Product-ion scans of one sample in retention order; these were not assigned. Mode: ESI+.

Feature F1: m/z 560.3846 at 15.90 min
#mz,Height
364.358,6
497.420,36
499.204,12
501.322,5
502.402,100
503.392,4
515.405,24
525.364,7
542.632,12
543.454,14

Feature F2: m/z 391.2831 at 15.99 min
#mz,Height
149.040,66
167.043,20
195.149,50
233.047,16
239.088,25
251.228,22
279.155,100
335.207,38
347.101,20
373.292,54

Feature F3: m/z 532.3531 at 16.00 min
#mz,Height
319.109,4
375.171,100
431.234,82
487.296,30
532.353,6

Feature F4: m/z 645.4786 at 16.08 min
#mz,Height
194.114,6
246.147,4
250.141,5
260.162,10
262.142,6
318.240,5
332.218,4
334.236,6
350.229,8
645.481,100

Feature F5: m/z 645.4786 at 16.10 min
#mz,Height
316.194,15
318.272,21
334.263,15
350.215,31
489.380,77
525.394,15
545.440,100
582.390,17
627.500,14
628.564,32

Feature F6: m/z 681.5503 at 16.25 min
#mz,Height
194.920,36
278.208,22
282.179,68
294.181,100
352.329,30
449.383,24
487.554,32
605.509,55
623.564,72
663.495,30

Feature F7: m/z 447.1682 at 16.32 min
#mz,Height
215.055,15
223.033,17
241.138,6
258.975,26
271.294,10
279.120,32
289.145,11
335.052,68
391.065,100
429.335,7

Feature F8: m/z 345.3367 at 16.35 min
#mz,Height
120.103,9
128.954,20
233.084,100
262.138,15
267.921,9
282.122,8
328.263,73
328.965,8
329.268,15
330.182,9

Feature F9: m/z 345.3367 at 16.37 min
#mz,Height
205.857,24
233.189,47
237.245,40
247.275,17
267.231,21
285.260,34
286.982,60
298.818,24
327.191,100
328.276,27

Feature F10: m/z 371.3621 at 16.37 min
#mz,Height
101.060,50
111.044,92
128.954,100
129.055,85
195.036,73
195.846,36
196.040,90
258.025,35
283.263,51
326.364,34

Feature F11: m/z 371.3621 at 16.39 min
#mz,Height
242.084,14
259.168,21
260.244,42
280.202,18
281.246,26
309.308,40
327.181,100
336.242,13
354.280,66
356.148,36

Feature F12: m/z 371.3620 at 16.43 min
#mz,Height
128.967,28
147.023,25
241.077,41
259.126,100
280.233,81
308.327,36
326.298,28
329.023,13
353.199,20
355.056,38

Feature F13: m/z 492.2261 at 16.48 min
#mz,Height
116.968,11
128.953,10
141.975,6
195.036,40
243.205,6
259.012,7
320.255,16
391.104,7
447.169,100
474.439,13

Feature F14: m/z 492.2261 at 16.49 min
#mz,Height
447.164,100
448.310,5
474.377,16
475.417,5
483.577,5

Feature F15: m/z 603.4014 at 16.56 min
#mz,Height
341.394,5
514.359,5
529.455,5
540.345,8
542.234,6
545.341,100
558.584,5
559.506,9
585.492,33
586.432,7

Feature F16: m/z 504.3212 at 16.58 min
#mz,Height
362.306,5
363.264,21
486.283,75
487.307,100

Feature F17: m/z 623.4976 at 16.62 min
#mz,Height
294.321,10
465.562,12
496.378,15
565.430,10
567.299,100
580.406,22
587.591,10
591.145,11
605.386,70
606.403,14

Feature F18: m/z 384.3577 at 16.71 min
#mz,Height
103.075,62
128.953,100
131.128,28
164.919,30
166.173,28
170.186,29
178.123,69

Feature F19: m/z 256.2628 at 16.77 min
#mz,Height
127.059,6
163.204,13
186.107,6
196.211,10
203.160,6
210.262,10
214.203,11
224.144,6
238.240,100
239.126,52

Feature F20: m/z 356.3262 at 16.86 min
#mz,Height
230.063,28
256.142,24
282.282,28
293.261,41
296.151,38
311.223,82
312.150,23
320.233,65
338.214,100
339.260,54

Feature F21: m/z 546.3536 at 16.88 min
#mz,Height
183.971,100
485.221,5
528.359,97
529.376,52

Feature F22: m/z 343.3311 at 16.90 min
#mz,Height
213.145,20
214.027,12
243.017,5
280.330,10
298.208,100
315.263,42
325.194,8

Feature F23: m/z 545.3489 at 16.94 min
#mz,Height
184.058,27
318.257,16
415.356,14
460.137,15
485.249,24
487.271,15
499.491,14
500.509,14
527.259,100
528.433,17

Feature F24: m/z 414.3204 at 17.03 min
#mz,Height
128.891,6
177.117,6
330.346,8
341.391,12
342.260,37
369.394,12
395.383,6
396.357,59
397.308,100
406.291,6

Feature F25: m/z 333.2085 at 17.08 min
#mz,Height
170.045,12
204.083,5
206.027,46
250.081,55
315.353,6
316.186,100

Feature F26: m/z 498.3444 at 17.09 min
#mz,Height
104.107,6
184.073,100
185.077,40
186.077,31

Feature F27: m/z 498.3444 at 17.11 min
#mz,Height
184.010,71
184.978,34
185.974,27
480.348,100

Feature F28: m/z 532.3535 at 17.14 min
#mz,Height
319.109,5
375.171,100
431.234,62
487.296,18

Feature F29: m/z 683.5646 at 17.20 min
#mz,Height
198.072,45
256.219,38
269.222,32
277.171,31
280.276,75
294.174,99
296.284,43
354.328,51
607.694,65
625.608,100

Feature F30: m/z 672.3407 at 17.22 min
#mz,Height
518.421,39
519.346,22
552.754,19
574.144,33
615.355,18
616.282,36
625.527,16
654.423,93
655.609,100
663.573,25

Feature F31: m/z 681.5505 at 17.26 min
#mz,Height
172.167,23
212.126,23
276.276,40
278.151,23
282.134,53
294.193,100
352.354,22
519.481,45
605.514,45
623.557,83

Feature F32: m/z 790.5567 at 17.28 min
#mz,Height
518.361,39
533.822,9
591.595,9
605.669,100
647.632,7
692.656,6
705.333,11
747.617,7
772.540,16
773.713,52

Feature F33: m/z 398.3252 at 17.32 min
#mz,Height
159.200,39
166.029,46
206.209,51
271.067,48
293.243,100
324.240,53
340.385,62
353.302,97
356.975,43
380.373,78

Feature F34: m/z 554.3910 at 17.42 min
#mz,Height
327.159,4
413.202,20
491.427,5
495.658,5
496.370,100
509.397,37
536.478,11
537.382,10

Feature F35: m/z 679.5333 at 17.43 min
#mz,Height
133.086,7
180.098,6
184.073,21
194.115,100
206.114,11
220.131,36
261.219,6
280.153,5
282.130,6
318.236,8

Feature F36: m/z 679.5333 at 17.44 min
#mz,Height
292.225,31
382.192,32
410.433,24
538.409,33
576.140,27
597.262,23
619.444,22
621.430,100
661.419,91
662.482,83

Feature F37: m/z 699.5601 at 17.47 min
#mz,Height
172.129,12
292.179,31
293.154,13
296.242,19
310.227,22
601.584,26
623.565,21
641.554,100
654.435,17
681.477,24

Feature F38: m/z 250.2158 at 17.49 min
#mz,Height
110.004,8
117.058,19
187.208,11
191.081,41
205.978,66
215.100,27
232.080,100
233.271,78

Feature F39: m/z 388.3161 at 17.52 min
#mz,Height
90.024,52
109.131,55
111.968,51
121.981,54
128.955,100
156.935,61
179.848,57
241.836,44
250.952,50
371.289,70

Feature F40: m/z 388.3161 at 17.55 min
#mz,Height
128.918,10
170.069,14
204.209,15
248.170,10
255.088,10
303.043,17
325.306,15
343.212,27
370.305,100
371.451,30

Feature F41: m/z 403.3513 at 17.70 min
#mz,Height
128.953,6
283.262,30
284.266,100

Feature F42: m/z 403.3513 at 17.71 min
#mz,Height
273.151,9
283.259,34
284.253,100
291.176,9
329.175,59
340.395,15
343.105,25
358.366,44
371.271,10
385.308,60

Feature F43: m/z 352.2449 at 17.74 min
#mz,Height
165.143,35
166.156,14
192.102,13
193.130,23
194.134,100
210.177,34
238.122,11
270.113,13
306.362,30
334.319,38

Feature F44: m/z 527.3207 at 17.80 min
#mz,Height
191.056,45
386.096,15
398.102,47
454.159,47
469.432,15
484.208,10
509.394,23
510.286,100

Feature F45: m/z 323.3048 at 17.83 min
#mz,Height
211.076,10
261.232,6
277.206,5
278.223,70
287.232,8
305.306,100
306.254,10

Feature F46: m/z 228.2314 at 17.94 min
#mz,Height
88.097,100
97.068,20
102.105,67
114.095,15
128.030,15
158.169,19
182.133,31
193.152,23
196.113,18
210.118,82

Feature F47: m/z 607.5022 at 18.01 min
#mz,Height
184.144,13
185.072,19
294.315,12
412.930,12
467.389,13
521.609,11
522.428,10
554.556,12
563.170,14
589.516,100

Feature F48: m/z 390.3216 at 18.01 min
#mz,Height
173.839,64
222.969,58
267.045,60
290.205,62
309.676,54
345.177,100
356.717,86
363.319,59
369.173,59
372.169,57

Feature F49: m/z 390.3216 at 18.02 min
#mz,Height
185.021,22
208.154,33
292.091,23
332.030,44
345.141,100
346.091,32
348.236,28
362.319,39
372.394,76
373.278,73

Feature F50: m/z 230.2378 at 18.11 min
#mz,Height
104.097,56
170.030,57
198.246,100

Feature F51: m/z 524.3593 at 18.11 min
#mz,Height
184.073,100
185.077,32
186.077,23

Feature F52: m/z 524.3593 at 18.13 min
#mz,Height
184.033,72
185.011,27
186.004,19
504.496,5
506.380,100

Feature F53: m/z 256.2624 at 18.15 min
#mz,Height
99.031,18
144.103,49
180.978,11
186.234,19
196.070,10
210.235,14
220.129,12
238.280,100
239.271,37

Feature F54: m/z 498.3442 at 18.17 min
#mz,Height
104.107,54
105.110,19
184.073,100
185.077,37
186.077,30
480.333,9
498.344,21

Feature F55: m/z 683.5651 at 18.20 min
#mz,Height
172.015,27
198.136,41
228.032,30
256.162,43
280.187,81
294.180,96
354.314,48
386.336,37
607.522,70
625.449,100

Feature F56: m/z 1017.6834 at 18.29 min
#mz,Height
104.107,19
184.073,100
478.329,5
496.340,24
522.355,6

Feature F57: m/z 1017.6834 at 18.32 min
#mz,Height
478.364,17
496.373,92
504.368,10
510.396,9
522.362,100
536.346,5
625.478,38
679.435,9

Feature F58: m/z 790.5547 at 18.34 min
#mz,Height
526.667,7
591.341,13
605.639,100
614.828,7
649.632,8
667.694,7
688.795,9
747.258,10
772.801,30
773.595,38

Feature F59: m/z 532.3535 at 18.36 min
#mz,Height
391.284,7
431.238,24
487.308,100

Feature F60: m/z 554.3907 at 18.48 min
#mz,Height
413.306,100
496.320,36
536.344,11
537.511,5

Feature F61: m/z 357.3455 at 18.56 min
#mz,Height
170.038,25
206.036,52
269.131,22
274.176,75
296.301,38
299.112,29
312.206,38
339.225,100
340.184,31
340.989,42

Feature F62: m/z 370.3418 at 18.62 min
#mz,Height
106.086,6
116.968,25
195.036,100
268.949,6
310.995,5
328.080,11

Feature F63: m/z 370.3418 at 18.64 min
#mz,Height
191.066,22
194.992,28
310.350,35
311.031,21
312.250,22
325.176,74
328.100,61
329.169,53
352.209,95
353.173,100

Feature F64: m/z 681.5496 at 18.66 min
#mz,Height
210.109,9
292.237,27
294.253,13
540.503,7
596.435,6
605.569,8
622.642,10
623.481,100
663.519,7
681.547,11

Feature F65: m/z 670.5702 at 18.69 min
#mz,Height
278.205,37
498.230,45
572.484,34
580.379,25
610.619,22
625.373,55
626.330,32
652.506,100
653.252,23
670.564,84

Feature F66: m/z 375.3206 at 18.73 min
#mz,Height
125.016,16
135.008,13
142.017,25
155.004,35
171.041,15
172.048,73
173.131,11
188.043,100
216.087,38
217.112,29

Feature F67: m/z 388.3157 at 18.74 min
#mz,Height
162.993,19
229.128,26
230.172,11
325.288,41
342.387,18
343.124,63
369.355,11
370.319,72
371.323,100
388.312,26

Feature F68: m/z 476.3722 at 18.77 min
#mz,Height
319.247,6
333.189,8
415.205,100
416.195,7
417.308,15
433.224,73
433.966,10
458.348,21
459.330,6

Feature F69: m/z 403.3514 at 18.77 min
#mz,Height
283.263,29
284.266,100

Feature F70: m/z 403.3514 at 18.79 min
#mz,Height
207.124,4
211.122,5
283.247,52
284.230,100
318.162,6
329.189,12
340.307,4
367.308,4
371.783,5
385.325,16

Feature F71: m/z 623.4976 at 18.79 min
#mz,Height
184.073,56
185.077,8
203.052,6
265.007,18
283.019,100
341.305,52
384.336,5
443.253,45
461.270,9
623.498,17

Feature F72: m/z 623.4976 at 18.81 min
#mz,Height
283.032,21
381.400,5
443.295,100
605.311,18
623.490,30

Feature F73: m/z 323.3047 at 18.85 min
#mz,Height
123.103,4
209.003,6
238.209,5
265.223,5
278.320,100
279.229,6
291.033,5
305.182,29
306.256,17

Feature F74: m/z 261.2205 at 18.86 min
#mz,Height
121.132,5
135.074,10
147.165,6
149.177,13
159.173,4
163.176,10
173.175,9
175.108,5
187.156,7
243.190,100

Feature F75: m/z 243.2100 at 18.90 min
#mz,Height
119.108,17
145.059,50
147.184,24
161.208,32
173.069,59
175.185,34
187.176,100
201.187,20
215.131,40
225.141,11

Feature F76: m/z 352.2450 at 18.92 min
#mz,Height
165.154,4
193.107,6
253.114,6
276.099,11
292.012,4
293.231,8
310.341,16
317.319,5
334.307,72
335.300,100

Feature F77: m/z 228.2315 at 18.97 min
#mz,Height
84.923,25
102.088,13
116.086,18
134.148,34
170.165,38
172.055,21
183.094,17
209.260,13
210.150,100
211.260,22

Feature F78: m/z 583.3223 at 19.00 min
#mz,Height
98.984,7
155.010,22
167.979,33
341.305,5
437.204,100
498.256,58

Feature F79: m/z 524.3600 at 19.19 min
#mz,Height
184.002,17
185.094,8
186.087,5
463.250,19
504.458,5
506.355,100

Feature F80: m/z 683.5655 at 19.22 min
#mz,Height
172.077,17
198.040,34
210.057,22
228.048,19
280.183,43
294.184,74
354.282,33
386.230,18
607.497,25
625.502,100

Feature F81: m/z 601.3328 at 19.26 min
#mz,Height
410.442,27
414.481,57
437.534,34
465.475,48
541.195,40
545.328,40
555.378,39
573.326,53
582.567,55
583.502,100

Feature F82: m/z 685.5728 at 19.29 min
#mz,Height
172.123,14
294.253,14
296.261,21
354.763,14
429.071,46
430.048,100
545.414,16
609.523,14
627.597,37
667.445,17

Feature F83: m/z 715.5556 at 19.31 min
#mz,Height
208.997,10
226.105,5
230.126,9
296.196,4
354.357,4
362.182,5
378.233,14
657.443,100
697.423,21
698.326,54

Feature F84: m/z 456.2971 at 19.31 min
#mz,Height
184.074,8
264.318,4
284.286,5
313.273,36
314.276,20
315.279,100

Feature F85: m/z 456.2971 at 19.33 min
#mz,Height
271.164,7
313.321,6
315.251,16
393.444,5
411.369,39
438.316,100
439.316,4

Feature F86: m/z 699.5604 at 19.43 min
#mz,Height
109.101,5
155.107,5
184.072,9
369.182,10
370.185,14
579.525,5
597.231,6
598.240,34
653.289,5
654.302,100

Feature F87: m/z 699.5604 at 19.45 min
#mz,Height
292.361,6
310.263,7
601.652,8
623.390,11
636.323,8
641.493,38
653.270,6
654.334,100
655.445,5
681.390,9

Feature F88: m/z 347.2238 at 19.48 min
#mz,Height
170.047,12
206.014,34
264.126,48
330.167,100

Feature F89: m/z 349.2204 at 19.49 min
#mz,Height
170.044,12
206.055,7
207.053,7
208.067,34
264.131,5
265.114,13
266.135,51
331.227,34
332.209,100

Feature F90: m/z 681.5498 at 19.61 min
#mz,Height
285.298,6
292.162,25
310.327,7
605.483,4
622.892,8
623.530,100
663.368,5

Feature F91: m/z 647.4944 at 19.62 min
#mz,Height
184.073,43
194.115,20
206.115,97
220.130,50
250.141,100
280.151,86
318.240,25
320.255,22
350.229,33
647.496,59

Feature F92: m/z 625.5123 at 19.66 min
#mz,Height
184.073,36
443.262,31
444.402,35
445.309,91
467.455,18
484.313,11
507.538,34
533.427,7
589.558,22
607.472,100

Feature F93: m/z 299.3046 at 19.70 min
#mz,Height
182.915,7
189.176,7
199.146,19
211.198,7
213.269,7
227.139,17
253.290,24
257.206,8
281.257,100
282.215,83

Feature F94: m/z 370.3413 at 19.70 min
#mz,Height
116.968,25
195.036,100
268.950,7
310.996,6
328.081,11
329.008,5

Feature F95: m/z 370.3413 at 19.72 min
#mz,Height
227.139,16
278.295,32
282.158,18
307.122,34
310.259,28
325.173,100
328.137,34
329.115,27
352.364,76
353.335,86

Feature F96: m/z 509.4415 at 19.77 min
#mz,Height
109.102,16
128.953,18
155.010,100
184.073,91
223.051,34
233.084,24
321.030,23
389.306,16
453.116,20
453.215,22

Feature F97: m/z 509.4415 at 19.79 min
#mz,Height
183.994,11
230.103,89
233.076,10
368.309,13
421.135,11
422.235,100
451.339,18
453.206,54
464.300,23
491.324,58

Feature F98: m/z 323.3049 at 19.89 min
#mz,Height
205.130,8
210.905,9
223.148,6
247.157,7
277.153,5
278.318,100
281.139,5
282.292,9
305.285,50
306.136,6

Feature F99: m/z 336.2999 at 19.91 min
#mz,Height
151.118,19
170.115,17
222.209,24
247.175,24
290.312,20
293.238,100
301.295,37
304.196,31
318.326,33
319.373,59

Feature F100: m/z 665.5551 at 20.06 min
#mz,Height
164.921,49
180.099,56
184.073,44
185.076,9
194.115,100
223.117,39
224.125,16
296.146,8
350.229,14
352.245,36

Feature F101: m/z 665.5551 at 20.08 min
#mz,Height
445.875,26
481.409,23
545.147,29
559.377,66
578.503,27
603.285,30
605.201,100
606.439,49
636.124,20
648.478,54

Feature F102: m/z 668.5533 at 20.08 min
#mz,Height
146.982,14
441.236,5
485.322,100
609.316,28

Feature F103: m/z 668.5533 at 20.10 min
#mz,Height
340.995,6
414.917,7
419.094,26
524.582,6
527.475,7
608.427,5
609.393,100
613.036,5
647.005,8
651.196,6

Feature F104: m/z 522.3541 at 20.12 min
#mz,Height
184.066,31
364.324,8
465.330,4
504.420,100

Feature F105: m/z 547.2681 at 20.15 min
#mz,Height
164.880,18
220.836,32
339.376,7
489.248,5
491.193,100
501.329,9
502.309,12
503.216,6
529.367,54
530.385,16

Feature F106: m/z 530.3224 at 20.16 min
#mz,Height
389.317,47
469.379,6
487.319,12
512.338,100

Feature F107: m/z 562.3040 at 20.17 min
#mz,Height
313.113,62
421.460,73
433.290,61
477.247,56
499.295,55
501.401,63
506.241,100
507.127,63
543.457,61
544.401,88

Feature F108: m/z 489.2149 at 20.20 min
#mz,Height
377.064,52
433.152,100

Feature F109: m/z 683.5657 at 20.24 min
#mz,Height
172.048,21
210.057,16
280.187,14
294.172,67
296.184,14
316.166,17
354.236,17
386.318,12
624.563,17
625.522,100

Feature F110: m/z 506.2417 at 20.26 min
#mz,Height
164.891,24
198.910,56
340.345,100

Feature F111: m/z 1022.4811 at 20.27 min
#mz,Height
549.394,58
771.276,74
902.639,81
935.646,75
937.562,66
946.580,96
961.510,70
977.948,43
1003.681,100
1004.673,71

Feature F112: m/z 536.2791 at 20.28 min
#mz,Height
149.045,22
281.051,24
299.061,35
344.976,13
377.091,8
378.094,25
379.096,33
415.036,13
434.157,41
435.159,100

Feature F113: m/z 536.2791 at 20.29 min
#mz,Height
281.031,5
433.234,8
434.164,45
435.132,100
480.220,16
491.293,11
503.067,8
519.017,25

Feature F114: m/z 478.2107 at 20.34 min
#mz,Height
127.110,9
128.953,10
155.010,25
184.073,21
193.027,9
212.031,10
341.304,9
342.308,9
433.150,100
460.383,11

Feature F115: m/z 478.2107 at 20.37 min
#mz,Height
341.403,11
342.420,13
415.317,6
419.307,14
433.227,100
459.407,4
460.416,24
465.084,4

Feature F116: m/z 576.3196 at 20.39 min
#mz,Height
273.237,11
325.006,8
364.299,9
491.152,11
515.314,9
531.257,100
557.773,19
558.481,67
559.451,16
567.380,11

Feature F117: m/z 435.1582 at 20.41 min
#mz,Height
154.094,13
171.091,39
281.203,16
320.955,14
322.010,13
322.940,47
337.200,12
378.067,31
379.083,100
418.388,30

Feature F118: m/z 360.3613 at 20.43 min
#mz,Height
91.987,10
207.981,9
220.076,6
268.324,50
269.247,100
277.237,6
291.285,10
308.212,8
342.146,7
344.290,16

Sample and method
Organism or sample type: Mus musculus
Acquired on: LTQ Orbitrap Velos
Preparation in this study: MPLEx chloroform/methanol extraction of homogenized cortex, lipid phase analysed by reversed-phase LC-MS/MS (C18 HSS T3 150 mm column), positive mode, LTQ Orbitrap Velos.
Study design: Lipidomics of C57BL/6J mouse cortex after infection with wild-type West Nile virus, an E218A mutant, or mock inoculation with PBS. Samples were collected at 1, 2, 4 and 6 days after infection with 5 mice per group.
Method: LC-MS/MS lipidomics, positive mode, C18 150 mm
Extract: MPLEx chloroform/methanol, lipid phase
Time: 4 days
Treatment: mock (PBS)
Material: brain cortex
Strain: C57BL/6J
Study: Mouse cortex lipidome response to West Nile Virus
